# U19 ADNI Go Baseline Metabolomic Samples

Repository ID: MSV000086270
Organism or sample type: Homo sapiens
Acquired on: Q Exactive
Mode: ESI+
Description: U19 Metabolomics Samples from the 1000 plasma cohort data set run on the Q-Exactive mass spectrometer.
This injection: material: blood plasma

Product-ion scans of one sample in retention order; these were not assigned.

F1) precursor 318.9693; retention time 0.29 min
80.9483	79
82.9454	24
135.0027	11
138.9063	15
140.9033	8
191.0400	6
203.0523	100
204.0559	5

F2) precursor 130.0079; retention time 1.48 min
71.9299	14
72.9377	24
74.0244	7
74.0970	5
78.9976	22
84.0449	28
84.0813	25
86.0970	8
87.0046	7
88.9529	15
89.9403	15
90.9482	10
97.0079	100
102.0224	6
107.9506	39
113.9638	29
120.0237	25
125.9611	25

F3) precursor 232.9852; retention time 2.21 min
113.9637	7
125.9355	7
132.0596	6
139.0751	8
153.0286	94
154.0320	9
164.9205	26
190.0851	6
195.7876	5
232.9853	100

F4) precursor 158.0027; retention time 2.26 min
55.9351	32
72.0814	5
72.9377	16
78.9976	12
88.9688	9
90.9481	14
90.9770	9
97.0079	53
106.9922	92
107.9507	11
113.9638	62
125.0025	100
125.9610	7
128.9507	49
131.9742	20
135.9452	22
146.9612	18
153.9556	6

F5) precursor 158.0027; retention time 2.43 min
55.9351	30
72.0814	5
72.9377	11
78.9975	13
88.9689	7
90.9481	10
90.9770	18
97.0079	46
106.9922	77
107.9507	9
113.9638	46
125.0025	100
125.9610	7
128.9507	40
131.9741	20
135.9452	21
146.9612	16
153.9556	7

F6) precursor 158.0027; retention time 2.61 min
55.9351	32
72.0814	7
72.9377	12
78.9976	18
88.9688	7
90.9481	12
90.9770	20
97.0079	54
106.9921	86
107.9506	9
113.9638	47
125.0025	100
125.9610	6
128.9507	41
131.9742	20
135.9452	21
146.9612	14
153.9558	6

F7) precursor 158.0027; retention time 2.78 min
55.9351	23
72.0813	8
72.9377	10
78.9975	15
88.9688	8
90.9480	9
90.9770	27
97.0079	48
98.0966	7
106.9921	78
107.9507	6
113.9638	40
125.0025	100
128.9507	37
131.9742	16
135.9452	17
146.9611	11
153.9557	6

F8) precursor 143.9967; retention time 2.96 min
58.0658	4
62.9297	4
72.0813	17
84.9601	72
85.0765	5
97.0079	4
98.0966	4
100.1124	100
102.0133	4
102.9705	16
103.9558	9
114.1153	46
115.1186	5
116.9719	3
120.0236	28
120.9808	6
121.9662	34
122.0193	10

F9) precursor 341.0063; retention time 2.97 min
76.0033	6
80.9484	32
82.9456	7
90.9771	49
125.0731	5
151.8519	5
164.9205	6
188.7787	7
217.0595	11
243.1970	6
247.1237	6
261.0494	100
262.0527	18
277.0437	8
279.7308	6
283.0729	6
341.0055	22

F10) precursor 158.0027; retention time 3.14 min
55.9351	23
57.0706	6
72.0814	52
72.9377	6
73.0847	34
78.9976	15
90.9481	7
90.9771	34
97.0080	45
98.0968	9
106.9922	82
113.9638	36
125.0025	100
128.9508	31
131.9741	17
135.9453	16
146.9614	11
153.9555	6

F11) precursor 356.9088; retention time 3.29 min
61.9276	5
80.9485	9
82.9453	7
90.9771	100
96.9221	10
164.9205	9
179.1171	7
204.0919	6
220.9344	54
242.7766	6
245.0687	6
254.9501	8
288.9218	20

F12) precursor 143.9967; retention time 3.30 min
58.0659	4
62.9297	5
72.0813	16
84.9601	51
97.0080	3
98.0603	4
98.0968	4
100.1124	100
101.1157	4
102.9705	10
103.9559	8
114.1153	40
115.1187	4
120.0237	17
120.9808	4
121.9662	37
122.0193	6

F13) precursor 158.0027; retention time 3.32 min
55.9351	21
72.0813	12
72.9377	8
78.9975	15
88.9688	5
90.9480	6
90.9770	47
97.0079	42
98.0967	13
106.9922	84
107.9506	8
113.9638	32
125.0025	100
128.9507	32
131.9742	11
135.9452	12
146.9611	11
153.9558	4

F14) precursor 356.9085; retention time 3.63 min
56.9967	5
67.9932	5
80.9484	10
82.9454	5
90.9770	100
109.9560	5
220.9342	67
222.8776	5
223.7721	5
255.8020	5
288.9209	30

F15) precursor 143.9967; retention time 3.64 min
58.0659	6
62.9297	8
72.0813	16
84.9601	49
85.0764	3
98.0967	5
100.1123	100
101.1157	4
102.9705	9
103.9558	13
114.1152	33
115.1185	3
120.0235	12
120.9809	4
121.9661	56
122.0193	8

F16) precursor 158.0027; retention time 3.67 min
55.9351	18
70.0657	7
72.0813	24
72.9377	6
78.9975	15
90.9480	7
90.9770	72
97.0079	57
98.0967	14
100.1124	5
106.9922	84
107.9506	4
113.9638	31
125.0025	100
128.9507	26
131.9741	13
135.9453	15
146.9612	9

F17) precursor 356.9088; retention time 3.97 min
51.0024	4
80.9483	11
82.9452	7
85.9785	5
90.9771	100
164.9201	7
220.9342	44
268.7700	5
288.9221	25
297.1042	6
342.2602	5

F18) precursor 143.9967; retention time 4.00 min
62.9297	11
72.0814	20
79.0184	4
84.9602	37
98.0604	4
98.0968	5
100.1124	100
101.1158	3
102.9705	10
103.9558	16
114.1153	23
120.0238	9
120.9810	3
121.9662	70
122.0192	4

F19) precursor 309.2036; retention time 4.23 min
51.9885	5
66.0769	7
80.8876	6
80.9483	17
81.8841	5
95.0859	7
121.9854	7
137.8270	8
156.0763	9
204.2628	6
291.1939	14
293.1734	11
309.2032	100

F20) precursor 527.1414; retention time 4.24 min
57.8893	5
59.0298	5
80.9483	8
89.0601	8
128.9534	13
157.0832	6
166.9469	6
170.9710	6
260.9198	6
275.0650	100
276.0679	11
314.0108	7
334.3816	6
337.7024	7
512.3379	7

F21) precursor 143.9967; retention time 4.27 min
58.0658	4
62.9297	13
72.0814	17
84.9601	32
98.0968	3
100.1124	96
102.9706	6
103.9558	23
114.1153	13
120.0237	5
121.9662	100
122.0193	3

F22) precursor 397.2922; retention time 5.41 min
64.9781	7
80.9483	21
90.9771	19
96.9223	5
221.1666	5
248.9812	5
325.0783	5
386.0627	5
397.2919	100

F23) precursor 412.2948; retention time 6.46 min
64.9781	5
80.9483	14
82.9454	13
90.9770	38
140.0681	5
158.9638	7
218.9196	7
226.9507	6
236.9072	4
288.7701	5
376.3180	100
377.3211	26
389.3748	4
412.2929	5

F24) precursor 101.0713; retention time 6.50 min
59.0611	100
60.0451	33
101.0712	5

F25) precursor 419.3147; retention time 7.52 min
52.0111	5
57.0706	27
58.9556	6
66.9819	6
67.8846	7
71.0862	55
85.1016	28
86.1051	7
145.0566	7
149.0232	100
209.0371	6
218.0733	7
222.1802	6
282.7415	7
343.9547	8

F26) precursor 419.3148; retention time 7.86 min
57.0706	28
71.0861	54
85.1017	37
149.0232	100
150.0264	10

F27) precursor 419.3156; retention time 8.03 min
57.0706	36
71.0861	75
85.1017	42
149.0232	100
149.0893	3
150.0266	13
201.0521	4
314.8120	4
407.3800	4

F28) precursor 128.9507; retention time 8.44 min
77.9992	8
86.0068	6
87.0045	100
96.0096	13
111.9685	4
113.9638	67

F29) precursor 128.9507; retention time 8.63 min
77.9993	8
86.0068	6
87.0045	100
96.0097	15
97.0079	3
111.9685	5
113.9638	66

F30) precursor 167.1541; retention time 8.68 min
84.9602	100
102.9706	23
120.9809	11
125.9863	4
126.9720	3
143.9967	6
146.0297	5
167.1541	12
